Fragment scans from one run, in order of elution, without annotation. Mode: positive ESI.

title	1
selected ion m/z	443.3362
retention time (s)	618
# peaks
443.3371 / 100.0
441.3212 / 10.1
81.0692 / 7.3
441.2139 / 7.1
158.9604 / 6.3
211.0739 / 6.3
137.0559 / 5.8
313.1584 / 5.8
80.9505 / 5.6
217.1074 / 5.6
413.1972 / 5.3
181.0827 / 4.3
425.2834 / 4.3
//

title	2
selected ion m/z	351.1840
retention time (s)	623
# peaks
349.1857 / 100.0
333.2050 / 10.3
153.0173 / 7.2
279.1588 / 6.2
271.0080 / 5.7
291.1926 / 5.4
115.9635 / 5.1
128.0016 / 4.9
222.9919 / 4.9
181.0835 / 4.6
159.1236 / 4.4
221.1127 / 4.4
283.1443 / 4.4
//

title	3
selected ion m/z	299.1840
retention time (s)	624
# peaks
299.1831 / 100.0
259.1834 / 7.3
297.1649 / 7.3
127.0897 / 6.6
275.9127 / 6.6
283.1818 / 6.3
195.1349 / 5.9
191.0667 / 5.6
241.0451 / 4.7
253.1785 / 4.0
267.1701 / 4.0
//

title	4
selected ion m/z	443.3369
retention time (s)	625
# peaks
443.3361 / 100.0
157.0191 / 7.8
441.3200 / 7.4
107.9656 / 7.2
441.3844 / 7.2
441.2190 / 6.5
95.0847 / 6.1
207.1848 / 6.1
123.0426 / 5.6
203.1946 / 5.6
83.0452 / 5.4
121.0639 / 5.2
267.1170 / 5.2
276.9794 / 5.2
329.0938 / 5.2
90.9755 / 5.0
369.2255 / 4.8
441.2837 / 4.8
352.1807 / 4.6
352.6799 / 4.6
297.2529 / 4.3
275.0436 / 4.1
387.2233 / 4.1
400.9448 / 4.1
201.1077 / 3.7
348.6999 / 3.7
317.0320 / 3.5
425.2414 / 3.5
//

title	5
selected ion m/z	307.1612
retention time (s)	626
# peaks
305.1579 / 100.0
109.0629 / 2.2
247.2220 / 2.2
289.1171 / 2.2
166.0707 / 2.1
//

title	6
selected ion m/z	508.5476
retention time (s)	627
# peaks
508.5455 / 100.0
463.1152 / 9.9
506.3423 / 8.0
284.2919 / 7.8
206.1217 / 6.9
216.9211 / 6.9
256.2533 / 6.9
356.2442 / 6.9
444.9813 / 6.9
485.3215 / 6.9
506.2331 / 6.7
163.0016 / 6.4
244.0735 / 6.0
505.8338 / 5.7
190.9006 / 5.5
248.8743 / 5.5
217.8508 / 5.3
237.0888 / 5.3
505.2870 / 5.3
347.1084 / 5.1
466.9254 / 5.1
127.0685 / 4.8
307.1248 / 4.8
433.2494 / 4.8
109.0630 / 4.6
443.1393 / 4.6
226.0168 / 4.4
387.2007 / 4.1
441.2853 / 4.1
211.1008 / 3.9
338.2666 / 3.9
393.1801 / 3.9
217.1048 / 3.7
373.1481 / 3.7
392.0690 / 3.7
463.2311 / 3.7
//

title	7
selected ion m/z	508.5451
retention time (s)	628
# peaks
508.5432 / 100.0
256.2660 / 10.2
135.0041 / 7.1
209.0809 / 6.3
257.2630 / 6.1
443.0170 / 5.5
259.7921 / 5.1
118.9670 / 4.9
313.1221 / 4.9
333.2739 / 4.9
273.0200 / 4.7
300.9194 / 4.7
395.1074 / 4.7
173.0367 / 4.5
181.0849 / 4.5
327.9888 / 4.1
506.3369 / 4.1
267.1216 / 3.9
367.1208 / 3.9
467.2713 / 3.9
278.1733 / 3.5
448.3299 / 3.5
464.0707 / 3.5
138.9084 / 3.3
266.0864 / 3.3
271.0307 / 3.3
343.0092 / 3.3
505.3597 / 3.3
412.2451 / 3.1
421.2169 / 3.1
441.9684 / 3.1
//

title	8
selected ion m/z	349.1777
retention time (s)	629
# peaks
347.1822 / 100.0
82.9447 / 70.8
332.1245 / 62.5
98.9899 / 54.2
80.9470 / 47.9
221.0896 / 45.8
263.1677 / 43.8
140.9822 / 37.5
333.2101 / 37.5
93.0311 / 35.4
118.9711 / 35.4
347.1476 / 33.3
//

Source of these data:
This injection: blank or medium control
